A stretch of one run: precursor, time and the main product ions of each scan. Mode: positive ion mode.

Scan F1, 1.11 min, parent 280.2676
|Peak m/z|rel_int|
|---:|---:|
|120.018|32|
|132.935|21|
|147.972|79|
|152.996|129|
|160.054|25|
|165.144|21|
|180.018|999|
|181.023|80|
|182.012|107|
|188.043|31|
|247.957|21|
|252.213|31|
|263.058|27|
|263.297|21|

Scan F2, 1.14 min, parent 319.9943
|Peak m/z|rel_int|
|---:|---:|
|161.983|207|
|165.083|70|
|173.866|66|
|180.925|60|
|189.905|75|
|201.055|68|
|276.990|56|
|284.005|68|
|290.080|999|
|291.113|97|
|299.928|71|
|301.227|70|
|302.083|106|
|302.838|54|

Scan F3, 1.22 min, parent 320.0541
|Peak m/z|rel_int|
|---:|---:|
|144.994|61|
|161.930|246|
|180.996|52|
|189.994|91|
|191.845|79|
|251.179|63|
|254.818|58|
|272.002|53|
|290.073|999|
|290.749|68|
|291.109|307|
|297.050|69|
|299.975|69|
|300.186|55|

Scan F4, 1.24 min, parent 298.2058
|Peak m/z|rel_int|
|---:|---:|
|147.966|24|
|180.034|511|
|181.017|53|
|182.013|41|
|242.109|25|
|278.958|56|
|280.030|999|
|281.062|132|

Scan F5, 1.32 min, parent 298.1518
|Peak m/z|rel_int|
|---:|---:|
|120.066|22|
|153.013|22|
|180.012|559|
|181.038|77|
|252.158|29|
|279.250|128|
|280.028|999|
|281.076|130|

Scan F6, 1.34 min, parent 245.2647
|Peak m/z|rel_int|
|---:|---:|
|120.023|999|
|124.959|98|
|135.959|244|
|186.053|97|
|187.152|217|
|199.056|101|
|202.838|131|
|208.965|120|
|215.083|339|
|217.010|597|
|225.053|96|
|226.080|106|
|226.866|100|
|229.053|197|

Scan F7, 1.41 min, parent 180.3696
|Peak m/z|rel_int|
|---:|---:|
|110.136|460|
|137.979|29|
|147.990|257|
|152.922|968|
|153.063|510|
|158.906|546|
|160.943|999|
|161.928|316|
|163.142|90|

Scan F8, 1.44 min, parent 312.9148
|Peak m/z|rel_int|
|---:|---:|
|102.105|140|
|117.072|202|
|135.119|135|
|155.972|251|
|190.953|310|
|199.906|438|
|252.928|150|
|255.993|999|
|257.209|243|
|281.087|233|
|285.064|180|
|293.886|225|
|295.108|242|
|297.130|205|

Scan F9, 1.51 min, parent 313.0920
|Peak m/z|rel_int|
|---:|---:|
|110.144|169|
|132.963|394|
|155.948|284|
|199.952|423|
|209.960|139|
|221.119|189|
|238.023|154|
|256.001|999|
|257.179|269|
|266.789|164|
|267.328|158|
|292.924|260|
|295.038|306|
|297.129|405|

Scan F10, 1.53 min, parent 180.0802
|Peak m/z|rel_int|
|---:|---:|
|119.834|522|
|123.080|36|
|147.959|160|
|148.991|280|
|150.865|178|
|153.111|168|
|158.955|86|
|159.893|169|
|161.050|999|

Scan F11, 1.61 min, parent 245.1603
|Peak m/z|rel_int|
|---:|---:|
|102.049|207|
|120.077|999|
|126.928|202|
|134.902|113|
|148.928|107|
|152.897|110|
|182.053|131|
|199.974|96|
|203.147|134|
|207.082|90|
|212.991|87|
|217.080|677|
|227.055|240|
|227.772|198|

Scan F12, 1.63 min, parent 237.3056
|Peak m/z|rel_int|
|---:|---:|
|107.022|198|
|118.019|999|
|123.111|198|
|130.991|132|
|144.974|226|
|151.125|240|
|173.058|291|
|175.053|199|
|189.093|188|
|195.011|978|
|208.935|172|
|217.064|282|
|218.072|173|
|218.977|624|

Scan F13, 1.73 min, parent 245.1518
|Peak m/z|rel_int|
|---:|---:|
|103.093|169|
|109.146|179|
|120.075|999|
|172.897|201|
|186.175|203|
|200.006|186|
|201.022|196|
|212.868|169|
|215.123|252|
|217.057|554|
|226.033|330|
|227.990|213|
|233.105|190|
|241.023|355|

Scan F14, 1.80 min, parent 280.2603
|Peak m/z|rel_int|
|---:|---:|
|120.005|65|
|148.061|52|
|153.040|131|
|154.040|42|
|180.014|999|
|181.026|115|
|181.992|97|
|204.969|28|
|230.106|41|
|243.188|25|
|246.995|27|
|249.084|24|
|262.099|31|
|263.023|44|

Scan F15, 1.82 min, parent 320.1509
|Peak m/z|rel_int|
|---:|---:|
|162.055|151|
|165.077|83|
|180.995|81|
|187.147|149|
|272.173|71|
|290.071|999|
|291.070|221|
|296.255|100|
|297.171|86|
|297.772|157|
|300.094|71|
|300.963|118|
|302.997|89|
|317.178|127|

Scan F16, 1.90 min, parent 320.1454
|Peak m/z|rel_int|
|---:|---:|
|134.086|53|
|161.951|200|
|181.014|194|
|182.022|56|
|189.923|64|
|191.894|85|
|205.897|85|
|244.083|74|
|247.897|64|
|250.991|57|
|272.054|112|
|290.083|999|
|291.129|215|
|301.048|55|

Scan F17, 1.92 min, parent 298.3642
|Peak m/z|rel_int|
|---:|---:|
|148.008|20|
|151.079|21|
|153.016|31|
|180.035|545|
|181.047|88|
|182.084|47|
|252.166|23|
|263.182|23|
|278.985|78|
|279.278|65|
|280.019|999|
|280.791|34|
|281.035|103|
|282.045|24|

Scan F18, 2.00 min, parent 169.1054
|Peak m/z|rel_int|
|---:|---:|
|107.054|144|
|133.053|999|
|151.092|907|
|166.772|851|

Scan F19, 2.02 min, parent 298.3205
|Peak m/z|rel_int|
|---:|---:|
|148.021|27|
|153.044|47|
|180.009|718|
|181.046|107|
|181.995|21|
|242.101|48|
|248.038|24|
|256.881|22|
|279.081|75|
|280.010|999|
|280.858|62|
|281.101|89|

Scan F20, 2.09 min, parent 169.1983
|Peak m/z|rel_int|
|---:|---:|
|111.147|672|
|124.959|999|
|148.959|415|
|150.937|326|
|166.897|928|

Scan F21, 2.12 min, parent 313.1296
|Peak m/z|rel_int|
|---:|---:|
|109.130|201|
|133.084|204|
|155.955|195|
|168.171|130|
|219.213|130|
|255.949|999|
|282.116|151|
|293.037|134|
|293.336|136|
|294.032|117|
|295.021|253|
|295.324|170|
|296.202|146|
|297.057|193|

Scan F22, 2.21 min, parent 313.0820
|Peak m/z|rel_int|
|---:|---:|
|106.985|318|
|123.152|264|
|177.053|231|
|200.001|378|
|237.070|268|
|255.954|999|
|256.989|505|
|265.928|267|
|276.918|251|
|280.053|291|
|293.295|328|
|294.974|252|
|295.954|294|
|297.138|644|

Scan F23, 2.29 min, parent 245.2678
|Peak m/z|rel_int|
|---:|---:|
|103.022|96|
|120.061|999|
|131.059|115|
|134.998|256|
|135.153|116|
|139.990|184|
|181.084|72|
|211.053|84|
|215.021|225|
|217.006|390|
|226.039|257|
|227.049|118|
|228.897|194|
|243.247|177|

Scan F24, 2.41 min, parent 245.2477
|Peak m/z|rel_int|
|---:|---:|
|120.036|999|
|127.959|53|
|186.194|134|
|187.077|78|
|197.990|92|
|199.115|69|
|203.991|59|
|209.084|59|
|215.005|156|
|216.053|59|
|217.063|244|
|225.969|277|
|226.111|100|
|227.018|105|

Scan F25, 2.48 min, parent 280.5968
|Peak m/z|rel_int|
|---:|---:|
|120.019|36|
|139.053|36|
|148.054|41|
|150.059|26|
|152.992|42|
|154.077|33|
|160.147|28|
|165.181|25|
|180.003|999|
|181.025|145|
|181.996|108|
|237.111|50|
|261.903|24|
|263.285|77|

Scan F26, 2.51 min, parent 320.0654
|Peak m/z|rel_int|
|---:|---:|
|152.897|79|
|162.017|122|
|166.116|123|
|189.946|79|
|192.084|67|
|232.147|69|
|247.003|67|
|272.094|149|
|278.119|135|
|290.044|999|
|299.241|75|
|300.093|89|
|301.126|118|
|301.986|80|

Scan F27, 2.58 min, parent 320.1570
|Peak m/z|rel_int|
|---:|---:|
|150.957|87|
|162.066|208|
|181.025|127|
|183.786|84|
|189.981|107|
|191.956|170|
|272.138|256|
|274.147|83|
|283.073|102|
|288.023|113|
|289.022|97|
|290.020|999|
|301.056|74|
|301.715|73|

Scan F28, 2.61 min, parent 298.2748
|Peak m/z|rel_int|
|---:|---:|
|148.012|40|
|151.048|27|
|153.069|22|
|180.000|602|
|181.052|52|
|182.109|38|
|263.132|35|
|279.176|113|
|280.004|999|
|280.165|99|
|281.020|117|

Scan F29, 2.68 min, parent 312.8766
|Peak m/z|rel_int|
|---:|---:|
|133.076|594|
|152.053|245|
|156.052|181|
|191.085|377|
|211.919|175|
|223.084|199|
|248.960|199|
|256.007|999|
|257.155|883|
|267.032|293|
|286.116|176|
|295.034|647|
|296.877|329|
|297.098|225|

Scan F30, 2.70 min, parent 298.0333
|Peak m/z|rel_int|
|---:|---:|
|142.077|31|
|148.084|20|
|152.955|55|
|180.004|674|
|181.074|31|
|181.966|42|
|207.079|26|
|212.959|25|
|232.964|22|
|242.035|32|
|242.995|23|
|279.130|166|
|280.028|999|
|281.053|87|

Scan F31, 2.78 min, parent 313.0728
|Peak m/z|rel_int|
|---:|---:|
|156.037|667|
|190.975|332|
|199.962|999|
|209.071|375|
|212.023|374|
|239.113|456|
|256.107|760|
|265.048|398|
|280.084|332|
|281.209|719|
|283.078|527|
|293.164|551|
|294.936|387|
|296.073|417|

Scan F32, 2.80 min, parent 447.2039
|Peak m/z|rel_int|
|---:|---:|
|148.980|999|
|166.991|474|
|273.074|286|
|278.783|371|
|289.076|280|
|335.077|659|
|387.745|267|
|391.034|422|
|399.936|280|
|424.741|277|
|425.711|271|
|428.086|301|
|429.180|751|
|430.115|635|

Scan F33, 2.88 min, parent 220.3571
|Peak m/z|rel_int|
|---:|---:|
|108.052|31|
|109.084|128|
|161.127|263|
|162.051|30|
|163.085|50|
|178.045|214|
|198.990|41|
|200.779|241|
|202.068|999|

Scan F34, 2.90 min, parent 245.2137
|Peak m/z|rel_int|
|---:|---:|
|120.016|999|
|134.996|179|
|143.991|161|
|172.991|65|
|186.115|162|
|195.006|102|
|199.053|279|
|200.084|78|
|209.991|82|
|215.107|122|
|216.866|153|
|217.113|236|
|226.019|261|
|228.147|113|

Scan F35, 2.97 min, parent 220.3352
|Peak m/z|rel_int|
|---:|---:|
|114.991|456|
|134.991|180|
|151.115|66|
|159.079|29|
|161.015|454|
|162.084|204|
|172.955|46|
|185.240|118|
|189.116|360|
|199.960|218|
|200.960|122|
|202.100|999|
|202.863|71|
|204.115|300|

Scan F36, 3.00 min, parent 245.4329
|Peak m/z|rel_int|
|---:|---:|
|103.016|72|
|120.011|999|
|136.038|127|
|144.023|73|
|164.986|124|
|172.937|81|
|186.053|98|
|189.209|90|
|200.117|92|
|203.852|72|
|204.052|73|
|216.929|119|
|223.050|76|
|226.952|122|

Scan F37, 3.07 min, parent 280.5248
|Peak m/z|rel_int|
|---:|---:|
|120.072|28|
|148.005|38|
|149.944|34|
|153.009|44|
|165.105|41|
|180.015|999|
|181.025|121|
|182.050|114|
|245.043|39|
|248.077|76|
|252.029|37|
|260.986|39|
|261.982|75|
|263.180|65|

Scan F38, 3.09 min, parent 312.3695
|Peak m/z|rel_int|
|---:|---:|
|109.065|245|
|139.088|170|
|144.997|654|
|155.959|244|
|176.982|999|
|188.070|738|
|199.945|387|
|218.991|180|
|255.962|476|
|256.985|188|
|293.145|469|
|294.042|187|
|294.973|193|
|295.166|186|

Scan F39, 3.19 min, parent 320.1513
|Peak m/z|rel_int|
|---:|---:|
|162.022|140|
|173.053|70|
|181.049|96|
|189.916|93|
|205.053|65|
|285.079|117|
|286.983|125|
|290.062|999|
|297.759|163|
|300.106|64|
|300.859|67|
|301.079|345|
|302.107|579|
|303.084|203|

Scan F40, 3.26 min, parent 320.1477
|Peak m/z|rel_int|
|---:|---:|
|165.103|145|
|181.000|253|
|189.971|194|
|211.897|150|
|254.972|149|
|286.986|159|
|290.047|999|
|291.114|201|
|297.778|310|
|298.120|190|
|299.839|187|
|301.965|257|
|302.148|180|
|303.033|449|

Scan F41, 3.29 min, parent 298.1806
|Peak m/z|rel_int|
|---:|---:|
|150.897|21|
|153.053|27|
|180.018|460|
|181.076|37|
|181.999|39|
|185.882|24|
|229.962|21|
|241.952|35|
|252.172|25|
|279.198|127|
|280.040|999|
|281.087|65|

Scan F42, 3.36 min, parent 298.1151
|Peak m/z|rel_int|
|---:|---:|
|121.016|25|
|122.992|24|
|175.044|29|
|180.020|503|
|181.010|74|
|181.998|61|
|185.022|20|
|241.977|37|
|251.145|21|
|277.993|21|
|279.092|80|
|279.206|25|
|280.020|999|
|281.010|99|

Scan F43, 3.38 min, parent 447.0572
|Peak m/z|rel_int|
|---:|---:|
|148.983|574|
|166.957|474|
|261.025|258|
|279.021|235|
|289.241|215|
|290.969|274|
|318.148|207|
|335.041|522|
|385.229|228|
|391.057|976|
|409.916|215|
|428.001|525|
|429.057|999|
|431.019|302|

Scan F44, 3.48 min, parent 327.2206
|Peak m/z|rel_int|
|---:|---:|
|133.093|999|
|226.052|330|
|229.137|284|
|264.085|511|
|267.165|275|
|269.118|889|
|271.098|972|
|281.296|283|
|295.026|268|
|304.739|337|
|308.079|498|
|309.012|537|
|311.085|291|
|324.356|476|

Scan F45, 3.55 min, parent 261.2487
|Peak m/z|rel_int|
|---:|---:|
|119.016|258|
|123.053|243|
|143.053|272|
|177.991|478|
|186.084|438|
|202.022|805|
|205.897|295|
|214.100|318|
|215.996|432|
|223.995|216|
|225.022|239|
|233.212|435|
|243.023|999|
|244.092|808|

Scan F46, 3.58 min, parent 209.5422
|Peak m/z|rel_int|
|---:|---:|
|114.136|519|
|147.052|108|
|153.119|807|
|160.027|999|
|162.917|34|
|164.208|126|
|177.852|921|
|181.097|826|
|189.895|200|

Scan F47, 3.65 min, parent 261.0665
|Peak m/z|rel_int|
|---:|---:|
|138.959|403|
|144.001|497|
|159.084|698|
|160.022|999|
|187.930|967|
|201.948|614|
|213.084|639|
|214.053|941|
|216.053|454|
|224.886|482|
|230.057|688|
|230.998|906|
|240.989|604|
|241.866|586|

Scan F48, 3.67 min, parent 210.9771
|Peak m/z|rel_int|
|---:|---:|
|125.021|414|
|138.053|235|
|140.022|500|
|151.034|391|
|168.054|207|
|178.898|320|
|180.959|330|
|183.177|187|
|186.059|390|
|190.772|411|
|191.080|999|
|191.834|188|
|192.149|225|
|209.089|378|

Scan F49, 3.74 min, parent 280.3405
|Peak m/z|rel_int|
|---:|---:|
|120.075|83|
|122.952|45|
|136.098|49|
|138.022|54|
|148.953|50|
|153.035|239|
|163.979|50|
|180.015|999|
|180.979|53|
|182.004|67|
|218.125|83|
|249.166|55|
|262.116|48|
|263.206|134|

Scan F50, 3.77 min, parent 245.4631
|Peak m/z|rel_int|
|---:|---:|
|100.104|135|
|111.021|45|
|120.007|999|
|136.115|32|
|144.053|38|
|148.033|75|
|204.084|38|
|217.021|315|
|220.959|39|
|225.834|37|
|226.062|286|
|226.897|39|
|227.177|249|
|227.928|32|

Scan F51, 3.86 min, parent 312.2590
|Peak m/z|rel_int|
|---:|---:|
|145.030|717|
|146.053|59|
|175.079|61|
|177.022|999|
|178.004|66|
|188.019|516|
|189.028|90|
|199.900|36|
|255.996|68|
|264.134|35|
|267.076|39|
|292.202|50|
|295.057|91|
|295.237|40|

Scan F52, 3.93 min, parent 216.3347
|Peak m/z|rel_int|
|---:|---:|
|105.115|374|
|108.031|222|
|111.031|514|
|124.093|487|
|126.116|226|
|129.149|176|
|141.036|602|
|156.118|180|
|158.067|655|
|182.166|999|
|184.116|246|
|191.928|173|
|196.041|280|
|197.129|289|

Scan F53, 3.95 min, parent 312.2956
|Peak m/z|rel_int|
|---:|---:|
|123.154|286|
|132.993|368|
|145.035|968|
|176.957|697|
|188.022|734|
|199.929|999|
|234.913|328|
|237.022|293|
|255.987|741|
|280.170|335|
|280.882|344|
|293.060|629|
|294.010|348|
|295.137|406|

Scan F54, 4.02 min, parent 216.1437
|Peak m/z|rel_int|
|---:|---:|
|102.116|248|
|111.103|376|
|116.980|123|
|130.053|198|
|140.979|301|
|172.978|126|
|179.178|121|
|180.053|211|
|181.236|271|
|182.123|999|
|196.211|390|
|198.101|135|
|198.804|148|
|199.035|188|

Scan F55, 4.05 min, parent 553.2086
|Peak m/z|rel_int|
|---:|---:|
|244.075|576|
|355.010|709|
|370.931|776|
|372.191|571|
|376.116|512|
|384.874|527|
|395.905|722|
|480.168|576|
|490.884|523|
|516.157|564|
|518.334|727|
|531.803|535|
|536.848|999|
|537.893|529|

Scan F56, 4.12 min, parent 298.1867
|Peak m/z|rel_int|
|---:|---:|
|141.922|37|
|154.016|44|
|177.091|37|
|180.015|662|
|180.995|120|
|181.914|58|
|241.961|53|
|262.042|49|
|266.133|63|
|268.083|36|
|278.982|81|
|279.177|66|
|280.065|999|
|281.075|66|

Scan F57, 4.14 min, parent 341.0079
|Peak m/z|rel_int|
|---:|---:|
|228.990|131|
|277.130|355|
|285.292|152|
|295.192|343|
|297.071|196|
|300.034|157|
|303.135|184|
|321.135|257|
|322.108|999|
|323.132|699|
|324.072|214|
|324.869|122|
|325.119|211|
|327.141|117|

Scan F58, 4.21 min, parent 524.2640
|Peak m/z|rel_int|
|---:|---:|
|303.973|40|
|321.027|41|
|321.993|328|
|323.999|80|
|441.167|44|
|442.200|35|
|459.135|999|
|460.133|236|
|461.103|312|
|462.168|40|
|505.017|44|
|506.021|64|
|507.072|44|
|508.102|33|

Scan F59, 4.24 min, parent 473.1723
|Peak m/z|rel_int|
|---:|---:|
|156.017|232|
|267.036|121|
|283.076|133|
|301.041|364|
|395.028|141|
|396.087|251|
|412.097|189|
|413.168|121|
|423.168|131|
|443.049|143|
|454.095|305|
|455.109|999|
|455.931|214|
|456.198|126|

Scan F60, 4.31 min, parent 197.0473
|Peak m/z|rel_int|
|---:|---:|
|125.147|153|
|135.009|280|
|137.124|483|
|151.021|139|
|153.049|999|
|156.944|274|
|165.048|51|
|168.147|371|
|177.088|591|
|177.923|45|
|178.964|683|

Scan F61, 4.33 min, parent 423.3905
|Peak m/z|rel_int|
|---:|---:|
|170.017|171|
|180.975|185|
|254.041|64|
|280.062|56|
|281.130|334|
|282.150|64|
|295.040|120|
|313.064|72|
|323.041|82|
|387.173|65|
|404.045|121|
|405.098|999|
|406.037|241|
|407.042|141|

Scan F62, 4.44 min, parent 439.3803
|Peak m/z|rel_int|
|---:|---:|
|181.016|479|
|186.006|222|
|236.055|537|
|254.075|271|
|281.092|734|
|282.096|257|
|284.996|177|
|311.081|316|
|329.046|291|
|339.039|584|
|403.072|148|
|421.113|999|
|422.113|633|
|423.105|197|

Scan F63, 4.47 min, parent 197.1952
|Peak m/z|rel_int|
|---:|---:|
|106.991|572|
|139.040|999|
|150.839|747|
|152.994|840|
|160.959|220|
|167.053|285|
|168.945|941|
|176.807|306|
|176.969|79|
|178.060|252|
|179.084|153|

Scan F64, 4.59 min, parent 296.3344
|Peak m/z|rel_int|
|---:|---:|
|180.031|106|
|198.010|463|
|204.021|108|
|220.048|999|
|220.991|125|
|222.976|109|
|236.125|121|
|247.046|159|
|249.232|100|
|260.000|192|
|261.052|91|
|267.839|106|
|278.070|561|
|279.144|133|

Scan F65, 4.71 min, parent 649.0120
|Peak m/z|rel_int|
|---:|---:|
|303.983|92|
|334.059|999|
|335.096|290|
|336.089|632|
|337.058|228|
|349.089|110|
|352.096|170|
|479.024|70|
|482.122|70|
|588.143|203|
|588.310|87|
|629.044|80|
|631.135|289|
|632.070|68|

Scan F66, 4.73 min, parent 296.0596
|Peak m/z|rel_int|
|---:|---:|
|141.956|330|
|180.007|150|
|183.972|236|
|220.008|167|
|229.181|173|
|249.125|504|
|250.014|208|
|251.974|276|
|261.992|150|
|262.846|287|
|276.088|999|
|277.051|152|
|278.069|398|
|279.110|145|

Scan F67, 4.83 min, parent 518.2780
|Peak m/z|rel_int|
|---:|---:|
|342.111|122|
|343.135|32|
|368.065|86|
|369.009|21|
|386.054|999|
|387.075|180|
|388.055|25|
|398.036|26|
|473.073|76|
|474.083|64|
|475.125|36|

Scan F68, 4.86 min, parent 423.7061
|Peak m/z|rel_int|
|---:|---:|
|248.020|270|
|277.041|224|
|281.020|435|
|295.009|529|
|376.094|429|
|377.033|299|
|381.111|219|
|390.082|289|
|393.185|225|
|404.038|439|
|405.091|955|
|405.283|279|
|406.072|522|
|407.102|999|

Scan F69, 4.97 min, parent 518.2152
|Peak m/z|rel_int|
|---:|---:|
|255.986|68|
|270.996|999|
|342.029|79|
|386.063|481|
|387.066|124|
|455.042|59|
|473.134|128|
|474.098|76|
|482.071|62|
|483.001|76|
|499.127|211|
|500.128|122|
|501.107|121|
|502.060|120|

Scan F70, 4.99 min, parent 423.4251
|Peak m/z|rel_int|
|---:|---:|
|170.020|652|
|250.993|151|
|281.116|482|
|295.023|489|
|313.015|581|
|313.817|162|
|314.111|198|
|323.069|296|
|369.144|199|
|387.139|263|
|404.156|211|
|405.163|999|
|406.149|632|
|407.168|573|

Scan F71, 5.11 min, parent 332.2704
|Peak m/z|rel_int|
|---:|---:|
|148.055|40|
|152.133|34|
|163.950|33|
|180.037|999|
|181.011|106|
|195.992|49|
|198.006|50|
|214.003|217|
|266.079|33|
|296.084|741|
|297.067|108|
|313.257|32|
|313.774|160|
|314.069|132|

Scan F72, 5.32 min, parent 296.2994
|Peak m/z|rel_int|
|---:|---:|
|150.991|105|
|163.161|95|
|169.945|99|
|184.015|999|
|198.016|166|
|222.064|90|
|247.022|107|
|250.058|95|
|252.073|97|
|254.084|248|
|265.045|114|
|277.083|111|
|278.054|238|
|280.021|93|

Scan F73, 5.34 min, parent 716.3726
|Peak m/z|rel_int|
|---:|---:|
|352.050|81|
|354.145|425|
|355.062|84|
|366.135|98|
|383.095|211|
|384.108|999|
|385.072|230|
|413.159|82|
|429.142|182|
|461.112|121|
|696.159|84|
|697.061|92|
|698.045|82|
|698.990|118|

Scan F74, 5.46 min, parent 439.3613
|Peak m/z|rel_int|
|---:|---:|
|181.049|480|
|236.075|347|
|254.103|227|
|257.056|356|
|281.116|482|
|293.009|257|
|311.037|254|
|321.084|236|
|329.033|375|
|339.012|171|
|403.131|180|
|420.109|252|
|421.122|999|
|422.121|452|

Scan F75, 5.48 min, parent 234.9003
|Peak m/z|rel_int|
|---:|---:|
|133.178|262|
|135.064|301|
|163.135|364|
|191.051|999|
|192.072|222|
|193.018|315|
|205.180|760|
|207.022|177|
|215.101|645|
|216.064|537|
|219.989|370|

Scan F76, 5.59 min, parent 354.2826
|Peak m/z|rel_int|
|---:|---:|
|150.982|539|
|165.970|126|
|178.930|364|
|179.963|52|
|193.957|999|
|212.108|76|
|224.992|58|
|225.975|93|
|322.074|393|
|325.053|72|
|334.195|67|
|335.081|64|
|337.044|98|
|338.165|102|

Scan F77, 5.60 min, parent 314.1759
|Peak m/z|rel_int|
|---:|---:|
|150.062|36|
|167.038|76|
|182.013|348|
|185.042|54|
|202.030|23|
|214.036|999|
|267.072|182|
|278.095|39|
|282.082|228|
|296.093|631|
|297.116|58|

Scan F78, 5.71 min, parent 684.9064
|Peak m/z|rel_int|
|---:|---:|
|290.108|129|
|338.030|160|
|352.026|134|
|354.081|999|
|355.095|110|
|368.096|168|
|370.046|117|
|437.910|82|
|538.986|75|
|621.087|100|
|622.986|81|
|651.166|123|
|651.898|86|
|665.115|107|

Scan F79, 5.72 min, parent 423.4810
|Peak m/z|rel_int|
|---:|---:|
|170.052|385|
|181.012|260|
|236.092|164|
|277.053|135|
|281.091|699|
|295.030|241|
|313.031|132|
|323.076|102|
|379.153|333|
|387.127|135|
|388.108|100|
|405.148|999|
|406.127|599|
|407.039|139|

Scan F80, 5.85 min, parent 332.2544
|Peak m/z|rel_int|
|---:|---:|
|169.029|74|
|184.986|33|
|214.060|181|
|216.020|161|
|239.125|25|
|267.084|159|
|268.127|22|
|285.082|999|
|286.087|408|
|287.116|47|
|296.084|282|
|297.129|52|
|313.227|45|
|314.034|114|

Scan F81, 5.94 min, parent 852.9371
|Peak m/z|rel_int|
|---:|---:|
|380.213|32|
|398.258|315|
|399.321|93|
|560.241|28|
|706.364|999|
|706.708|32|
|707.347|651|
|708.354|83|

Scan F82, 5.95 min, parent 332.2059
|Peak m/z|rel_int|
|---:|---:|
|168.996|37|
|185.027|42|
|214.033|210|
|216.032|169|
|266.839|39|
|267.048|100|
|268.026|35|
|285.086|999|
|286.043|349|
|287.114|33|
|296.083|213|
|297.087|47|
|313.214|52|
|314.042|155|

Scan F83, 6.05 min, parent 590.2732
|Peak m/z|rel_int|
|---:|---:|
|466.108|74|
|467.031|42|
|510.038|488|
|510.990|159|
|512.046|90|
|527.989|409|
|528.990|206|
|547.041|54|
|553.999|383|
|554.988|209|
|555.995|52|
|571.976|999|
|572.947|261|
|573.885|55|

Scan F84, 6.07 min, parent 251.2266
|Peak m/z|rel_int|
|---:|---:|
|191.040|37|
|207.044|252|
|221.027|997|
|233.031|999|
|234.076|55|

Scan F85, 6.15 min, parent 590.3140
|Peak m/z|rel_int|
|---:|---:|
|445.021|53|
|488.039|44|
|498.043|45|
|510.014|359|
|511.019|147|
|528.009|419|
|529.021|125|
|553.998|348|
|554.975|189|
|555.950|51|
|570.999|47|
|571.986|999|
|572.977|262|
|574.004|104|

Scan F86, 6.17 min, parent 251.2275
|Peak m/z|rel_int|
|---:|---:|
|191.038|35|
|205.007|28|
|207.037|251|
|221.023|762|
|221.999|21|
|233.020|999|
|233.990|42|

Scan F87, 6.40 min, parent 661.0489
|Peak m/z|rel_int|
|---:|---:|
|316.038|265|
|317.025|35|
|368.111|999|
|369.056|157|

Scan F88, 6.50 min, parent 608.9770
|Peak m/z|rel_int|
|---:|---:|
|306.012|106|
|316.063|999|
|317.058|115|
|449.970|93|
|467.081|95|
|544.086|93|
|547.071|106|
|560.177|114|
|562.139|128|
|573.087|136|
|577.219|107|
|589.077|191|
|590.157|340|
|591.125|242|

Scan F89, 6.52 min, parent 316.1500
|Peak m/z|rel_int|
|---:|---:|
|161.961|88|
|185.058|105|
|191.962|110|
|196.017|37|
|203.016|999|
|204.047|43|
|227.083|123|
|263.980|35|
|267.097|46|
|270.075|64|
|296.041|199|
|297.140|64|
|298.028|35|
|312.210|29|

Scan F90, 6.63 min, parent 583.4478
|Peak m/z|rel_int|
|---:|---:|
|264.093|105|
|266.076|124|
|282.101|99|
|316.074|87|
|447.067|103|
|448.872|97|
|449.112|216|
|483.216|140|
|535.196|151|
|546.246|82|
|547.073|227|
|564.121|209|
|565.130|999|
|566.052|256|

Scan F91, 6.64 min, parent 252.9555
|Peak m/z|rel_int|
|---:|---:|
|121.084|23|
|159.039|54|
|173.068|97|
|188.975|32|
|191.070|999|
|205.066|95|
|207.055|151|
|215.037|47|
|217.049|826|
|221.019|142|
|222.986|90|
|233.051|168|
|234.003|64|
|235.037|440|

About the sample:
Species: Fungi
Instrument: amaZon X
Preparation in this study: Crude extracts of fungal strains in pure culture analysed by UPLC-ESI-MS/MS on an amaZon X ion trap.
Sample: setting: root endosphere isolate; material: crude extract of pure fungal culture; method: UPLC-ESI-MS/MS, amaZon X
Project: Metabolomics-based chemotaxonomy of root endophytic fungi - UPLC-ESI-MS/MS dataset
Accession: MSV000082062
